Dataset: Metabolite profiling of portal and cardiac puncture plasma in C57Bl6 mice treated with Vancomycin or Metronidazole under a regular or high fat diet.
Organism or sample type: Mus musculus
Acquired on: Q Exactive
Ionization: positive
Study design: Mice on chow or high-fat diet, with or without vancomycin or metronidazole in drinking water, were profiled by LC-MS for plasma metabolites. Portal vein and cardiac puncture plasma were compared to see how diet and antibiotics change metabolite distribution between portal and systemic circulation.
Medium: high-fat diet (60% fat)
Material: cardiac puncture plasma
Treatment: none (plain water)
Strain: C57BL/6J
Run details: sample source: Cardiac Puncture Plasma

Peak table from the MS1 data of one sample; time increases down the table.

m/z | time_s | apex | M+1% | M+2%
380.253 | 407 | 1.7e5 | - | -
718.568 | 407 | 5.5e5 | 60 | -
748.575 | 407 | 4.8e5 | 46 | -
774.557 | 407 | 3.8e5 | 47 | -
398.323 | 408 | 4.9e5 | - | -
768.581 | 408 | 1.9e5 | 55 | -
188.081 | 408 | 1.9e5 | - | -
158.091 | 408 | 2.4e6 | 7 | -
206.091 | 408 | 1.1e6 | 13 | -
81.616 | 408 | 8.9e5 | - | -
234.097 | 408 | 8.9e5 | - | -
232.081 | 408 | 6.8e5 | 14 | -
564.355 | 408 | 6.7e5 | 42 | 5
228.073 | 408 | 5.6e5 | 8 | -
81.615 | 408 | 5.2e5 | - | -
791.627 | 408 | 3.4e5 | 28 | -
81.728 | 408 | 3.3e5 | - | -
768.543 | 408 | 2.0e5 | - | -
175.049 | 408 | 1.8e5 | - | -
81.727 | 408 | 1.8e5 | - | -
783.058 | 408 | 1.7e5 | - | -
720.547 | 408 | 4.6e5 | 56 | 17
720.583 | 409 | 1.7e6 | 43 | 11
88.075 | 409 | 3.8e5 | - | -
704.516 | 409 | 1.7e5 | 43 | -
301.283 | 409 | 2.6e6 | 16 | -
648.375 | 409 | 1.1e6 | 29 | 11
371.324 | 409 | 6.4e5 | - | -
254.063 | 409 | 3.2e5 | - | -
226.057 | 409 | 2.4e5 | - | -
406.188 | 409 | 2.0e5 | - | -
706.532 | 409 | 1.4e6 | 42 | -
128.130 | 409 | 9.5e5 | - | -
427.300 | 409 | 2.2e5 | 26 | -
114.066 | 409 | 2.4e5 | - | -
653.330 | 409 | 2.0e5 | 34 | -
101.070 | 410 | 6.3e5 | - | -
193.096 | 410 | 8.5e5 | 12 | -
146.979 | 410 | 6.7e5 | - | -
347.139 | 410 | 5.8e5 | - | -
